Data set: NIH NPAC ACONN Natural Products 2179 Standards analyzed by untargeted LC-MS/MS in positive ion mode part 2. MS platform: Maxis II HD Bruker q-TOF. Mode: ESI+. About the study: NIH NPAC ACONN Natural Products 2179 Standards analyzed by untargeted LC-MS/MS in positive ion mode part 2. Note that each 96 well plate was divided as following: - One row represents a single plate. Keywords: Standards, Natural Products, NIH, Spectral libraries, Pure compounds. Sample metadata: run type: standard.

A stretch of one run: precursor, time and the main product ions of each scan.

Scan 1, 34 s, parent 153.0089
78.9956 [24]
79.0203 [16]
97.0062 [100]
101.0137 [23]
104.9954 [14]
106.9723 [9]
106.9912 [5]
108.9906 [22]
109.0083 [14]
110.0199 [25]
118.0150 [13]
122.9667 [9]
123.0087 [24]
124.9824 [5]
138.9983 [8]
140.9784 [32]
141.0145 [27]
141.9825 [14]

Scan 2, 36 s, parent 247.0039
90.9033 [7]
93.9086 [4]
108.9138 [5]
124.9988 [23]
125.9735 [5]
126.9237 [4]
140.9955 [20]
143.0117 [65]
143.9835 [29]
153.8921 [22]
159.0065 [100]
168.9165 [13]
168.9906 [21]
171.9041 [10]
171.9752 [5]
186.9255 [19]
187.0009 [59]
189.9132 [5]

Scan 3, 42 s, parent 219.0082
90.9751 [5]
97.0091 [15]
98.0308 [5]
99.0020 [12]
108.9917 [6]
119.9972 [6]
122.9853 [7]
125.9717 [14]
140.9968 [12]
143.9830 [69]
145.0194 [8]
153.9230 [7]
157.0087 [7]
157.9594 [6]
158.9538 [24]
159.0065 [100]
200.9967 [10]
219.0108 [12]

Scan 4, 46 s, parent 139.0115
78.0068 [4]
78.9964 [32]
79.0195 [25]
88.9912 [6]
97.0074 [100]
99.0018 [6]
104.9527 [5]
106.0137 [4]
108.9917 [10]
109.0117 [6]
115.0113 [7]
117.0123 [4]
118.0160 [16]
120.9974 [6]
122.9670 [15]
123.9801 [6]
124.9652 [8]
125.9550 [7]

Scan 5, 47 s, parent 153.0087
78.9965 [36]
79.0188 [16]
90.9760 [10]
97.0075 [100]
101.0137 [12]
104.9960 [17]
106.9734 [7]
108.9884 [9]
109.0123 [11]
110.0189 [23]
118.0146 [22]
122.9662 [8]
123.0057 [27]
132.0147 [7]
139.0002 [22]
140.9799 [29]
141.0152 [24]
141.9875 [17]

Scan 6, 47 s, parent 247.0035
90.9032 [11]
97.0045 [5]
99.0037 [8]
124.9995 [31]
140.9959 [19]
143.0099 [38]
143.9812 [22]
153.8918 [14]
159.0066 [100]
166.9949 [5]
168.9167 [19]
168.9883 [30]
171.9039 [31]
171.9724 [8]
186.9269 [33]
187.0014 [74]
189.9128 [8]
204.9436 [6]

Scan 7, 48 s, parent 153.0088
78.9956 [28]
88.9916 [5]
90.9799 [10]
97.0062 [100]
101.0148 [15]
104.9910 [12]
108.9908 [12]
109.0131 [6]
110.0182 [24]
118.0166 [22]
122.9700 [5]
123.0077 [21]
138.9531 [5]
139.0011 [13]
140.9799 [24]
141.0153 [27]
141.9870 [12]
150.9607 [5]

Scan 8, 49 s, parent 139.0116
69.9790 [2]
78.9965 [33]
88.9900 [8]
97.0074 [100]
97.0799 [4]
99.0030 [5]
99.9962 [3]
104.9576 [9]
106.0156 [3]
108.9946 [2]
110.0049 [4]
117.0227 [3]
118.0144 [7]
119.9805 [3]
120.9874 [6]
125.0030 [2]
136.9662 [1]

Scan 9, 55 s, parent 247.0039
90.9020 [9]
99.0017 [10]
125.0011 [34]
125.9722 [9]
127.9876 [9]
140.9957 [37]
143.0107 [56]
143.9837 [40]
153.8944 [15]
159.0058 [100]
166.9954 [14]
168.9163 [16]
168.9915 [31]
171.9043 [39]
186.9269 [60]
187.0013 [93]
189.9169 [18]
204.9373 [9]

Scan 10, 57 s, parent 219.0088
89.9887 [4]
90.9490 [4]
97.0068 [9]
104.0131 [3]
113.0012 [4]
118.9270 [4]
122.9861 [4]
125.9725 [18]
127.9534 [3]
140.9951 [34]
143.9268 [3]
143.9816 [38]
148.9848 [4]
158.9492 [13]
159.0072 [100]
170.9927 [3]
201.0005 [8]
219.0082 [3]

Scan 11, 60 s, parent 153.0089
78.9959 [48]
79.0200 [11]
83.0903 [7]
88.9930 [9]
97.0073 [100]
101.0117 [20]
104.9571 [6]
104.9946 [19]
108.9898 [12]
109.0098 [13]
110.0170 [13]
123.0079 [29]
132.0171 [16]
139.0002 [11]
140.9772 [21]
141.0166 [45]
141.9867 [16]
150.9627 [7]

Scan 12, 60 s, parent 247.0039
90.9032 [16]
97.0084 [8]
99.0005 [6]
108.9125 [10]
124.9993 [19]
140.9938 [21]
143.0119 [40]
143.9843 [46]
148.0859 [6]
153.8930 [17]
159.0063 [100]
166.9940 [8]
168.9181 [29]
168.9908 [42]
171.9021 [36]
186.9274 [60]
187.0022 [86]
189.9156 [14]

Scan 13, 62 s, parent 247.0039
90.9034 [10]
97.0070 [8]
125.0009 [16]
140.9947 [34]
143.0112 [52]
143.9838 [45]
153.8942 [25]
157.0101 [11]
159.0059 [100]
166.9937 [7]
168.9176 [14]
168.9917 [29]
171.9065 [35]
185.0087 [6]
186.9272 [45]
187.0013 [80]
189.9174 [13]
204.9364 [6]

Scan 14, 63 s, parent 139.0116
78.9954 [43]
79.0196 [5]
86.9881 [3]
88.0184 [3]
88.9867 [6]
90.9799 [4]
91.9858 [3]
92.9874 [5]
96.9730 [4]
97.0069 [100]
99.0028 [7]
104.9577 [13]
110.9440 [4]
115.0204 [3]
120.9897 [4]
122.9694 [10]
123.9751 [8]
133.0262 [3]

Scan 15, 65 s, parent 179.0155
77.0048 [8]
79.0210 [12]
92.0567 [10]
99.0035 [11]
101.0024 [96]
105.0156 [9]
119.0148 [8]
124.9651 [15]
134.9578 [19]
140.0112 [100]
142.9747 [49]
143.0101 [7]
143.9840 [12]
152.9666 [14]
156.9779 [7]
157.0083 [6]
159.0072 [97]
174.9849 [16]

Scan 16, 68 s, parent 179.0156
79.0217 [12]
91.0543 [8]
92.0574 [6]
97.0028 [10]
99.0034 [12]
101.0021 [100]
109.0110 [9]
110.0064 [8]
119.0170 [9]
138.9537 [6]
140.0106 [51]
140.9935 [7]
142.9764 [62]
143.9840 [12]
159.0065 [99]
160.0052 [6]
174.9879 [16]
176.9883 [11]

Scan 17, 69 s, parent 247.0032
90.9021 [8]
108.9130 [4]
109.9753 [4]
124.9990 [11]
126.9269 [5]
140.9928 [25]
143.0105 [68]
143.9837 [29]
153.8907 [4]
159.0050 [100]
168.9182 [18]
168.9911 [33]
170.0719 [6]
171.9019 [38]
171.9780 [7]
185.0057 [4]
186.9271 [24]
187.0009 [57]

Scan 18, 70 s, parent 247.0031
90.9027 [6]
105.0396 [5]
108.9103 [6]
125.0011 [31]
125.9734 [6]
127.9874 [7]
140.9979 [16]
143.0128 [47]
143.9825 [30]
153.8929 [12]
159.0053 [100]
168.9173 [39]
168.9931 [26]
171.9031 [41]
186.9299 [30]
187.0006 [48]
189.9095 [5]
204.9393 [10]

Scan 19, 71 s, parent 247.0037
79.0196 [6]
90.9046 [23]
96.9974 [5]
109.9778 [4]
124.9989 [11]
125.9708 [9]
140.9966 [14]
143.0122 [41]
143.9843 [26]
153.8930 [17]
159.0065 [100]
168.9150 [11]
168.9921 [27]
171.9044 [27]
172.9077 [5]
186.9280 [49]
186.9996 [38]
189.9113 [8]

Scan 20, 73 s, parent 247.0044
90.9023 [11]
97.0086 [12]
110.9825 [8]
125.0007 [19]
126.9237 [9]
140.9935 [9]
141.0154 [12]
143.0103 [80]
143.9826 [29]
153.8955 [41]
157.0101 [10]
159.0071 [100]
160.9999 [9]
168.9166 [36]
168.9911 [49]
171.9027 [54]
186.9264 [36]
187.0021 [86]

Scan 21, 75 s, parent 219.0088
92.0483 [4]
97.0066 [13]
107.9597 [3]
116.9670 [4]
124.9918 [6]
125.9711 [9]
128.9947 [3]
134.9561 [5]
140.9971 [23]
143.9217 [3]
143.9826 [34]
145.9754 [5]
156.9698 [3]
158.9550 [28]
159.0070 [100]
166.0060 [6]
173.0634 [4]
219.0102 [13]

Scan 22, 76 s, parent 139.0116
78.9964 [46]
79.0199 [19]
80.0123 [5]
84.9568 [6]
86.9843 [7]
88.9636 [4]
88.9916 [23]
95.9988 [5]
97.0068 [100]
97.0742 [5]
100.9953 [6]
101.9926 [10]
104.9581 [6]
107.0003 [5]
108.9894 [12]
120.9929 [5]
122.9719 [5]
125.9559 [5]

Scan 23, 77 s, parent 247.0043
90.9033 [5]
93.9890 [5]
125.0017 [25]
125.9722 [7]
126.9250 [5]
140.9965 [12]
143.0112 [39]
143.9838 [28]
153.8940 [16]
157.0084 [5]
159.0061 [100]
168.9177 [16]
168.9898 [29]
171.9034 [37]
186.9279 [46]
187.0010 [61]
189.9148 [11]
204.9180 [5]

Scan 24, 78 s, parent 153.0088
78.9976 [32]
79.0193 [15]
88.9911 [13]
90.9820 [9]
97.0073 [100]
101.0169 [17]
104.9610 [11]
104.9947 [22]
109.0107 [26]
110.0192 [34]
122.9695 [13]
123.0056 [44]
125.0071 [11]
139.0041 [10]
140.9781 [29]
141.0160 [31]
141.9870 [31]
150.9649 [10]

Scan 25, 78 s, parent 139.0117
76.9620 [7]
78.9961 [40]
79.0204 [23]
86.9935 [7]
88.0000 [9]
90.9797 [7]
97.0060 [100]
99.0048 [11]
101.0014 [8]
105.9639 [9]
106.9822 [9]
107.9470 [10]
109.0114 [12]
110.9867 [8]
118.0137 [13]
118.9816 [6]
122.9676 [8]
123.9800 [10]

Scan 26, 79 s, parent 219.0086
99.0010 [6]
100.9132 [5]
105.9654 [5]
110.9848 [11]
113.9623 [5]
115.8486 [7]
120.9887 [6]
134.9572 [6]
139.0111 [4]
140.9970 [28]
141.9898 [5]
143.9815 [53]
145.9778 [5]
152.9654 [12]
158.9504 [7]
159.0063 [100]
201.0016 [5]
219.0097 [28]

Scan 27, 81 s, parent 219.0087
78.9964 [13]
87.9999 [8]
88.9926 [9]
90.9874 [8]
97.0033 [18]
99.0030 [18]
100.9137 [9]
110.9765 [9]
140.9971 [14]
143.9290 [9]
143.9828 [70]
145.9862 [14]
150.9570 [15]
152.9650 [18]
154.9747 [7]
158.9552 [10]
159.0067 [100]
219.0091 [29]

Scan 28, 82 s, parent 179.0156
79.0193 [12]
90.9476 [7]
91.0583 [6]
92.0567 [5]
97.0063 [18]
98.0272 [4]
101.0026 [100]
110.0090 [6]
118.9450 [4]
119.0130 [8]
119.9323 [4]
124.9668 [9]
134.9553 [6]
140.0100 [61]
142.9760 [20]
143.9759 [6]
159.0069 [61]
174.9786 [10]

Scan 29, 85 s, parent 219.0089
92.9895 [6]
97.0108 [10]
99.0025 [13]
122.9844 [14]
125.9737 [11]
134.9542 [22]
138.9487 [7]
140.9932 [12]
142.9772 [11]
143.9305 [17]
143.9832 [42]
145.9836 [7]
157.0126 [10]
158.9515 [14]
158.9793 [11]
159.0061 [100]
200.9974 [9]
219.0067 [19]

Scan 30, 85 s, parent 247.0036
90.9033 [18]
99.0038 [9]
108.9110 [8]
125.0010 [35]
140.9958 [28]
143.0129 [55]
143.9816 [40]
153.8927 [27]
154.9022 [8]
157.0140 [12]
158.9780 [8]
159.0078 [100]
168.9187 [28]
168.9879 [37]
171.9033 [52]
186.9282 [49]
187.0013 [82]
189.9133 [12]

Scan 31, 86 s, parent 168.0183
72.9383 [7]
91.9849 [21]
92.0021 [23]
92.9924 [22]
99.0122 [7]
99.9998 [81]
101.0027 [8]
101.9974 [64]
102.9709 [18]
108.0164 [100]
108.9962 [20]
110.0104 [12]
111.0034 [20]
119.0006 [12]
120.9790 [10]
129.0157 [11]
131.0095 [8]
138.0174 [65]

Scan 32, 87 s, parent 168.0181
78.0144 [32]
83.9855 [16]
88.0082 [17]
95.0194 [14]
100.0010 [50]
101.0027 [45]
101.9971 [79]
104.0180 [17]
108.0159 [100]
109.0046 [15]
110.0152 [16]
111.0033 [56]
117.0240 [15]
119.0028 [18]
120.9819 [18]
138.0196 [58]
138.9917 [24]
140.9505 [15]

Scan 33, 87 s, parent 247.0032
90.9053 [12]
109.9754 [5]
118.9026 [4]
124.9995 [16]
125.9713 [6]
126.9261 [4]
140.9940 [7]
141.0136 [6]
143.0108 [59]
143.9795 [24]
153.8933 [16]
159.0068 [100]
168.9170 [12]
168.9914 [11]
171.9024 [34]
186.9271 [33]
187.0014 [28]
189.9116 [8]

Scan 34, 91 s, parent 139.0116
76.9753 [3]
78.9958 [52]
88.9926 [11]
95.9999 [8]
97.0063 [100]
99.0008 [11]
104.9606 [16]
105.9968 [4]
108.9894 [9]
109.0140 [8]
109.9575 [5]
115.0145 [10]
118.9858 [4]
120.9956 [9]
122.9668 [10]
123.9765 [10]
127.9720 [4]

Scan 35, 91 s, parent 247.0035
90.9021 [14]
108.9126 [6]
125.0006 [16]
125.9722 [8]
140.9953 [12]
143.0109 [36]
143.9830 [40]
153.8934 [23]
157.0070 [7]
159.0065 [100]
168.9166 [23]
168.9910 [37]
169.9902 [5]
171.9050 [43]
186.9282 [58]
187.0014 [48]
189.9188 [6]
191.9092 [6]

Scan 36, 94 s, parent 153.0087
78.9954 [45]
79.0210 [25]
88.9907 [18]
96.9914 [25]
97.0072 [100]
101.0126 [21]
104.9946 [20]
106.9743 [12]
109.0108 [35]
110.0186 [45]
118.0167 [19]
120.9919 [8]
123.0070 [38]
124.9819 [11]
140.9550 [7]
140.9792 [30]
141.0157 [58]
141.9884 [20]

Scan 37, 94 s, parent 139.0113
78.9970 [26]
79.0206 [5]
86.9853 [5]
88.9870 [8]
95.0016 [4]
95.9998 [3]
96.9810 [3]
97.0079 [100]
100.9977 [4]
104.9954 [4]
108.9876 [3]
109.9971 [3]
118.0192 [8]
118.9869 [2]
120.0203 [2]
120.9915 [2]
122.9718 [7]
124.9670 [2]

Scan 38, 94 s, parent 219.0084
97.0086 [18]
99.0044 [5]
104.0153 [4]
125.9700 [6]
134.9566 [8]
139.0020 [7]
140.0094 [4]
140.9973 [30]
141.9808 [3]
143.9348 [10]
143.9812 [34]
144.9956 [4]
158.9332 [4]
158.9512 [9]
159.0058 [100]
161.9879 [3]
200.9993 [7]
219.0087 [12]

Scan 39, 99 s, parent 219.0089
92.9722 [4]
97.0067 [4]
97.9903 [4]
108.9421 [4]
122.9881 [7]
124.9677 [4]
134.9557 [6]
137.9746 [6]
140.9985 [10]
143.9840 [50]
144.9697 [4]
158.9470 [8]
159.0072 [100]
160.9990 [5]
177.0136 [6]
200.9992 [13]
203.0773 [5]
219.0100 [8]

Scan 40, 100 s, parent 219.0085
79.0220 [6]
90.9464 [5]
97.0062 [8]
99.0008 [8]
105.9674 [4]
107.9590 [5]
108.9879 [4]
125.9738 [12]
140.9960 [30]
143.9601 [3]
143.9844 [44]
157.0132 [7]
158.9510 [9]
159.0067 [100]
159.9509 [3]
164.0920 [4]
206.0835 [4]
219.0098 [5]

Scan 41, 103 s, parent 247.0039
90.9023 [22]
109.9740 [5]
124.9993 [13]
125.9721 [10]
126.9235 [7]
140.9990 [11]
143.0103 [53]
143.9834 [13]
153.8947 [19]
159.0070 [100]
161.9935 [7]
168.9155 [31]
168.9922 [24]
171.9064 [28]
171.9797 [6]
177.0161 [5]
186.9266 [51]
187.0010 [45]

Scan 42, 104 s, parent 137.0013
76.9986 [8]
77.9857 [4]
78.9859 [3]
81.8840 [3]
86.0031 [15]
86.9914 [56]
87.9956 [5]
95.0087 [100]
95.1298 [3]
95.9981 [45]
97.0066 [8]
99.0062 [3]
104.0152 [36]
105.0094 [6]
109.9847 [4]
119.9907 [3]
120.9785 [3]
125.0104 [7]

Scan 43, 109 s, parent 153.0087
78.9961 [32]
88.9908 [19]
90.9754 [10]
97.0074 [100]
101.0143 [10]
104.9608 [9]
104.9932 [31]
108.9896 [15]
109.0112 [18]
110.0179 [22]
122.9698 [9]
123.0051 [12]
126.0013 [7]
126.9996 [7]
138.9985 [8]
140.9793 [39]
141.0155 [40]
141.9854 [15]

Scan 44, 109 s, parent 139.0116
78.9962 [21]
79.0223 [22]
79.0423 [3]
79.9844 [3]
86.9937 [23]
87.9985 [5]
88.9947 [4]
90.9771 [4]
97.0069 [100]
98.9992 [5]
105.9660 [3]
110.9863 [3]
115.0157 [4]
118.0158 [3]
120.9877 [4]
122.9687 [16]
122.9991 [6]
123.9764 [9]

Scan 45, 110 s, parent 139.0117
78.9960 [34]
79.0213 [4]
79.9838 [3]
80.9892 [3]
86.9895 [3]
88.9935 [9]
95.9989 [5]
96.9801 [3]
97.0068 [100]
99.0046 [5]
101.9896 [6]
104.9587 [5]
118.0142 [6]
120.9926 [6]
122.9712 [16]
123.9801 [5]
125.9552 [6]
127.9913 [3]

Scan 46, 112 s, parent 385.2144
79.0210 [12]
97.0768 [14]
110.0316 [9]
111.0432 [15]
125.0687 [49]
136.0505 [11]
140.1070 [9]
153.0663 [96]
154.9804 [11]
155.0652 [10]
172.0614 [9]
195.0760 [44]
196.0662 [9]
204.9972 [8]
246.9990 [10]
272.1347 [11]
307.1517 [11]
385.2189 [100]

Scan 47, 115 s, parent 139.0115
78.9951 [15]
79.0184 [8]
79.9833 [5]
87.9993 [5]
88.9629 [5]
88.9844 [11]
97.0068 [100]
97.9956 [5]
99.0158 [4]
103.9518 [3]
105.0115 [4]
108.9889 [3]
109.0147 [8]
118.0142 [5]
120.9887 [9]
122.9668 [20]
124.9663 [4]
125.9555 [5]

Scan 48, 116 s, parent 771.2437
112.0749 [6]
144.0738 [4]
182.0179 [4]
216.0048 [5]
229.0236 [4]
247.1348 [5]
265.0215 [4]
286.0451 [4]
290.0378 [5]
335.0440 [5]
380.0661 [5]
399.0919 [8]
455.1098 [8]
599.1702 [12]
743.2512 [10]
753.2376 [12]
753.3043 [5]
771.2499 [100]

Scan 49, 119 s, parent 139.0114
78.9948 [35]
79.0188 [9]
84.9589 [4]
88.9886 [14]
97.0066 [100]
97.9957 [7]
99.0046 [8]
104.9583 [18]
108.9912 [9]
109.0104 [14]
110.0060 [4]
111.0210 [5]
115.0204 [4]
116.9985 [4]
118.0163 [33]
122.9556 [9]
122.9706 [20]
123.9755 [4]

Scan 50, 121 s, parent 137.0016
77.9881 [19]
78.9950 [4]
86.0016 [38]
86.9626 [4]
86.9925 [74]
95.0086 [100]
95.9987 [65]
97.0015 [4]
100.9876 [4]
103.9887 [4]
104.0141 [42]
104.9983 [6]
105.0177 [4]
107.0028 [4]
116.0056 [16]
117.9852 [5]
118.9477 [4]
125.0116 [9]

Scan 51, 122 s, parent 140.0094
75.9410 [6]
78.9958 [37]
88.9934 [13]
90.9870 [13]
97.0076 [100]
99.0024 [44]
100.0159 [7]
101.9917 [10]
108.9907 [18]
109.0116 [11]
118.9787 [4]
118.9974 [17]
120.9923 [8]
124.9657 [17]
124.9973 [9]
125.9547 [4]

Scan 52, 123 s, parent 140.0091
78.9957 [41]
80.9920 [32]
88.9898 [7]
97.0077 [100]
99.0030 [56]
104.9582 [10]
107.9636 [8]
108.9927 [22]
117.0059 [21]
118.0167 [7]
119.0144 [34]
122.9435 [19]
122.9662 [29]
123.9777 [29]
124.9680 [26]
124.9997 [5]
125.9617 [16]

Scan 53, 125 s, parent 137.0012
72.9368 [4]
77.9883 [39]
78.9792 [4]
78.9974 [8]
86.0019 [30]
86.9931 [81]
87.9910 [4]
95.0085 [93]
95.9312 [4]
95.9665 [4]
95.9983 [100]
97.9886 [5]
99.0042 [7]
104.0158 [54]
107.9895 [7]
116.0063 [15]
120.9691 [4]
125.0122 [12]

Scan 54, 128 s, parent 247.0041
90.9019 [7]
97.0050 [7]
117.0557 [6]
124.9993 [21]
140.9961 [22]
143.0112 [50]
143.9831 [21]
153.8939 [26]
159.0061 [100]
161.0104 [8]
168.9172 [25]
168.9898 [20]
171.9038 [31]
186.9270 [32]
187.0020 [50]
188.0687 [16]
189.9152 [7]
204.9355 [7]

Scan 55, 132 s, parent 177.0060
77.9878 [4]
86.0040 [28]
86.9999 [10]
87.9924 [6]
95.0088 [100]
96.0065 [29]
97.0024 [11]
104.0136 [45]
105.0111 [16]
107.9981 [4]
108.9962 [4]
116.0053 [24]
117.0054 [13]
118.0014 [11]
125.0104 [17]
126.0097 [5]
147.0062 [12]
174.9888 [4]

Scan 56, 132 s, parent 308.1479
72.0777 [15]
74.0700 [12]
74.9287 [37]
82.0636 [35]
86.0599 [13]
98.0600 [9]
100.0742 [100]
136.9800 [13]
144.1019 [60]
152.9162 [9]
152.9462 [30]
170.9532 [33]
173.0016 [9]
188.9246 [8]
188.9649 [40]
248.9279 [15]
248.9701 [26]
308.1450 [14]

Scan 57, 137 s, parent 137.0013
74.0107 [4]
76.9968 [10]
77.9869 [12]
78.9958 [4]
85.9345 [4]
86.0017 [19]
86.9915 [71]
89.0518 [5]
89.9931 [7]
95.0079 [85]
95.9981 [100]
96.9949 [3]
97.0062 [4]
97.9960 [3]
99.0038 [7]
104.0141 [41]
105.0014 [4]
107.0150 [3]

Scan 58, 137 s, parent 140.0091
78.9965 [71]
79.0185 [17]
79.9934 [19]
80.9799 [19]
90.9810 [14]
97.0083 [100]
99.0022 [53]
106.9556 [12]
106.9921 [20]
108.9900 [17]
110.0079 [17]
117.0129 [13]
118.0004 [26]
119.0126 [13]
122.9480 [19]
124.9644 [21]
126.9809 [13]
135.9934 [16]

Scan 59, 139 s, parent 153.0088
78.9961 [19]
90.9806 [10]
97.0068 [100]
101.0139 [14]
104.9925 [6]
108.9882 [15]
109.0092 [7]
115.0162 [7]
118.0128 [9]
122.9686 [13]
123.0069 [10]
124.9849 [6]
132.0129 [10]
138.9993 [10]
140.9793 [26]
141.0183 [21]
141.9900 [10]
142.9945 [6]

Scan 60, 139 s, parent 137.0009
74.9035 [3]
76.9983 [6]
77.9864 [18]
85.9837 [3]
86.0032 [19]
86.9919 [64]
87.0957 [3]
87.9292 [9]
87.9932 [13]
91.9638 [4]
95.0080 [100]
95.9981 [57]
102.9525 [4]
104.0138 [44]
106.9974 [3]
107.9912 [6]
116.0061 [12]
125.0091 [5]
